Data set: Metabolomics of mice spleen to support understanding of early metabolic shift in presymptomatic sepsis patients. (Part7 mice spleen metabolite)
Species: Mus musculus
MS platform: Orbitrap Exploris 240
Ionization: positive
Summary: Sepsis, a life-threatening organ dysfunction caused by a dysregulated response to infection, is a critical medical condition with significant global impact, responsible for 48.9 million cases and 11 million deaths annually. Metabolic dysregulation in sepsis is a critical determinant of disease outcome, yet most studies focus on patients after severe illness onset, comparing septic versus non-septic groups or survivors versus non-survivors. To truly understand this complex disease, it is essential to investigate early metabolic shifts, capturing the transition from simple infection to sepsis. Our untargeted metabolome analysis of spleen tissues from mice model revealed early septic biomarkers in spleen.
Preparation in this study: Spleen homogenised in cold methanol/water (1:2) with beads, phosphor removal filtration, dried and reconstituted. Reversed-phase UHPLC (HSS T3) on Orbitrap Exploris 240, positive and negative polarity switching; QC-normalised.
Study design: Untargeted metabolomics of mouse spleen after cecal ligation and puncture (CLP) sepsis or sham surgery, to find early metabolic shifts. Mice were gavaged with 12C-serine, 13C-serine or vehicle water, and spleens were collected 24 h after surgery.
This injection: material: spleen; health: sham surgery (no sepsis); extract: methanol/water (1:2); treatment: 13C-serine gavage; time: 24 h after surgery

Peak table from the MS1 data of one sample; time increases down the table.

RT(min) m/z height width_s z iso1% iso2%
3.29 73.969 2.8e5 4 - - -
3.30 232.129 2.0e5 4 1 9 -
3.32 113.054 3.4e5 3 1 6 -
3.34 117.959 1.7e6 7 1 2 9
3.34 73.969 3.5e5 45 - - -
3.34 278.117 2.6e5 5 1 10 7
3.34 118.943 1.5e5 126 - - -
3.35 266.075 3.2e5 6 1 12 -
3.38 251.106 2.3e5 6 1 12 -
3.43 74.096 1.9e5 33 - - -
3.44 117.959 1.6e6 9 - - -
3.49 104.107 4.7e5 3 - - -
3.49 119.959 3.6e5 3 - - -
3.49 246.145 2.6e5 5 1 11 -
3.49 137.970 1.8e5 5 - - -
3.49 121.954 1.5e5 3 - - -
3.50 304.162 4.5e5 5 1 10 -
3.53 201.087 3.1e5 5 1 9 -
3.54 89.964 7.7e5 14 - - -
3.54 152.057 2.7e5 5 1 6 -
3.55 175.108 1.4e6 5 1 7 1
3.55 72.081 4.1e5 5 1 5 -
3.55 205.118 3.1e5 5 1 11 -
3.61 221.113 8.8e5 5 - - -
3.61 203.103 1.5e5 5 1 9 -
3.69 136.062 2.6e5 5 1 8 -
3.70 117.959 1.5e6 5 - - -
3.77 89.964 7.6e5 10 - - -
3.78 246.145 6.7e5 5 1 11 -
3.79 86.096 8.2e5 2 - - -
3.82 117.959 1.6e6 9 - - -
3.82 69.070 1.5e5 3 - - -
3.83 232.027 2.4e5 5 1 8 9
3.85 116.107 6.6e5 5 1 7 -
3.93 117.959 1.5e6 9 - - -
3.93 89.964 7.8e5 8 - - -
3.94 74.096 1.9e5 10 - - -
3.95 118.086 9.8e5 10 - - -
4.03 189.123 5.8e5 5 1 9 -
4.03 242.089 2.5e5 4 1 6 8
4.04 141.158 6.9e5 4 - - -
4.04 191.103 5.1e5 5 1 7 -
4.04 95.153 3.8e5 5 - - -
4.08 118.086 1.1e6 10 - - -
4.09 260.172 1.3e6 5 1 10 -
4.09 74.096 1.9e5 7 - - -
4.10 89.964 7.5e5 9 - - -
4.10 135.969 4.1e5 7 1 3 -
4.12 117.959 1.6e6 9 - - -
4.12 69.045 4.5e5 136 - - -
4.12 168.066 2.4e5 7 1 8 -
4.12 150.055 2.3e5 7 1 9 -
4.13 86.096 1.0e6 2 - - -
4.13 219.097 1.3e5 6 - - -
4.14 73.969 2.9e5 6 - - -
4.16 162.956 2.6e5 112 - - -
4.18 80.049 9.5e5 62 - - -
4.19 232.027 8.8e5 5 1 7 10
4.19 447.202 4.9e5 4 - - -
4.19 345.224 3.1e5 4 1 14 -
4.19 448.209 2.5e5 3 1 20 -
4.19 578.297 2.1e5 3 1 30 -
4.19 363.121 1.7e5 4 - - -
4.19 502.130 1.5e5 4 2 46 -
4.19 362.113 1.4e5 5 - - -
4.19 277.024 1.4e5 5 - - -
4.20 317.116 2.6e5 4 1 15 17
4.20 763.311 2.1e5 3 1 42 16
4.21 74.096 2.9e5 5 - - -
4.22 221.095 1.9e5 4 1 10 -
4.22 264.138 1.4e5 3 - - -
4.23 423.233 5.9e5 3 - - -
4.23 89.964 4.5e5 7 - - -
4.23 237.090 1.8e5 4 - - -
4.24 143.081 2.4e5 3 - - -
4.24 302.164 1.6e5 3 - - -
4.25 117.959 1.4e6 12 - - -
4.25 118.086 9.8e5 7 - - -
4.25 219.134 6.2e5 3 1 10 -
4.25 74.096 3.9e5 3 - - -
4.25 148.977 1.8e5 9 - - -
4.27 484.324 1.6e5 3 3 73 -
4.27 268.141 1.5e5 3 - - -
4.28 138.043 7.0e5 4 1 5 -
4.28 90.055 4.9e5 4 - - -
4.28 140.056 3.8e5 3 - - -
4.28 132.066 2.6e5 3 - - -
4.28 141.059 2.3e5 4 - - -
4.29 295.066 1.3e6 3 1 13 -
4.29 175.002 4.2e5 4 - - -
4.29 357.893 3.7e5 2 - - -
4.29 236.971 2.6e5 3 - - -
4.29 295.187 2.0e5 3 - - -
4.30 215.103 2.0e5 3 - - -
4.30 118.966 1.9e5 45 - - -
4.31 118.086 1.1e6 6 - - -
4.31 335.006 5.6e5 6 - - -
4.31 400.579 5.0e5 3 3 59 -
4.31 219.098 2.9e5 3 - - -
4.31 337.004 2.4e5 5 - - -
4.32 255.481 1.5e6 3 3 37 -
4.32 395.907 2.3e5 2 3 82 -
4.32 441.626 1.5e5 3 3 59 -
4.32 259.171 1.5e5 2 - - -
4.32 81.053 1.4e5 17 - - -
4.33 463.233 2.6e5 2 - - -
4.33 641.414 1.6e5 3 3 127 -
4.33 193.064 1.5e5 3 - - -
4.35 550.689 2.3e5 3 3 115 -
4.35 310.151 1.7e5 3 - - -
4.35 631.410 1.4e5 3 3 105 -
4.36 167.091 5.9e5 10 1 7 -
4.36 417.209 2.0e5 2 - - -
4.36 148.977 1.9e5 60 - - -
4.36 345.250 1.5e5 2 - - -
4.36 319.140 1.4e5 3 - - -
4.37 146.118 4.6e5 10 - - -
4.37 251.166 1.8e5 4 - - -
4.38 152.107 5.4e5 6 1 9 -
4.38 206.048 1.5e5 4 - - -
4.38 139.050 1.5e5 3 - - -
4.39 250.080 9.4e5 3 - - -
4.39 317.218 8.0e5 3 1 16 -
4.39 288.167 4.1e5 3 - - -
4.39 445.720 3.9e5 2 - - -
4.39 226.082 3.2e5 3 - - -
4.39 266.054 2.0e5 3 - - -
4.39 364.137 1.9e5 3 - - -
4.39 113.048 1.8e5 3 - - -
4.39 619.146 1.7e5 3 - - -
4.39 619.397 1.6e5 3 - - -
4.40 86.096 1.0e6 4 1 7 -
4.40 247.075 3.0e5 3 - - -
4.40 347.229 2.9e5 3 - - -
4.40 403.230 2.9e5 3 - - -
4.40 246.145 2.4e5 3 1 17 -
4.40 329.722 2.0e5 3 - - -
4.40 201.123 1.9e5 3 - - -
4.40 286.083 1.6e5 3 - - -
4.41 136.076 1.5e6 3 1 9 -
4.41 252.151 4.6e5 2 - - -
4.41 189.073 4.5e5 14 - - -
4.41 584.294 4.1e5 2 - - -
4.41 507.991 3.9e5 3 3 76 -
4.41 269.113 3.7e5 3 - - -
4.41 282.006 3.6e5 3 - - -
4.41 147.044 3.4e5 3 - - -
4.41 217.118 3.4e5 12 1 10 -
4.41 119.049 2.2e5 3 - - -
4.41 204.063 2.1e5 3 - - -
4.43 289.151 1.2e6 2 - - -
4.43 272.124 3.2e5 2 - - -
4.43 271.140 2.3e5 2 - - -
4.43 656.393 1.4e5 3 - - -
4.44 205.118 8.9e5 3 1 9 -
4.44 315.194 6.0e5 3 3 52 -
4.44 187.108 5.9e5 3 - - -
4.44 383.204 4.5e5 3 - - -
4.44 134.081 2.2e5 3 - - -
4.44 279.677 2.1e5 3 - - -
4.44 629.791 1.4e5 4 - - -
4.44 602.843 1.4e5 3 2 69 -
4.44 656.225 1.3e5 3 3 65 -
4.45 473.932 1.4e6 3 3 75 -
4.45 118.086 9.8e5 40 - - -
4.45 207.080 8.5e5 3 1 7 -
4.45 158.154 7.1e5 3 - - -
4.45 710.395 4.2e5 3 2 73 -
4.45 310.522 3.3e5 2 - - -
4.45 233.113 2.8e5 3 - - -
4.45 258.181 2.5e5 3 - - -
4.45 665.662 1.9e5 3 - - -
4.45 491.905 1.6e5 3 - - -
4.46 328.169 1.7e6 3 2 37 -
4.46 345.225 7.6e5 3 - - -
4.46 104.053 5.3e5 3 - - -
4.46 219.098 5.1e5 3 - - -
4.46 331.209 2.2e5 2 - - -
4.47 269.161 1.6e6 3 1 12 -
4.47 290.182 8.6e5 2 1 14 -
4.47 258.108 1.8e5 3 - - -
4.47 614.395 1.6e5 3 - - -
4.47 276.119 1.5e5 3 - - -
4.47 704.930 1.4e5 2 - - -
4.48 204.087 4.7e5 3 - - -
4.48 404.250 4.3e5 2 - - -
4.48 236.113 3.2e5 3 - - -
4.48 186.076 1.9e5 3 - - -
4.48 675.224 1.6e5 2 - - -
4.50 466.277 1.4e6 3 1 24 -
4.50 260.197 1.8e5 3 - - -
4.50 225.631 1.7e5 2 - - -
4.50 152.057 1.6e5 3 - - -
4.51 307.083 1.5e6 3 2 30 -
4.51 613.159 6.6e5 3 1 28 -
4.51 356.193 5.9e5 3 - - -
4.51 274.187 5.2e5 3 - - -
4.51 308.087 3.1e5 3 - - -
4.52 282.120 1.4e6 3 - - -
4.52 249.108 9.7e5 2 - - -
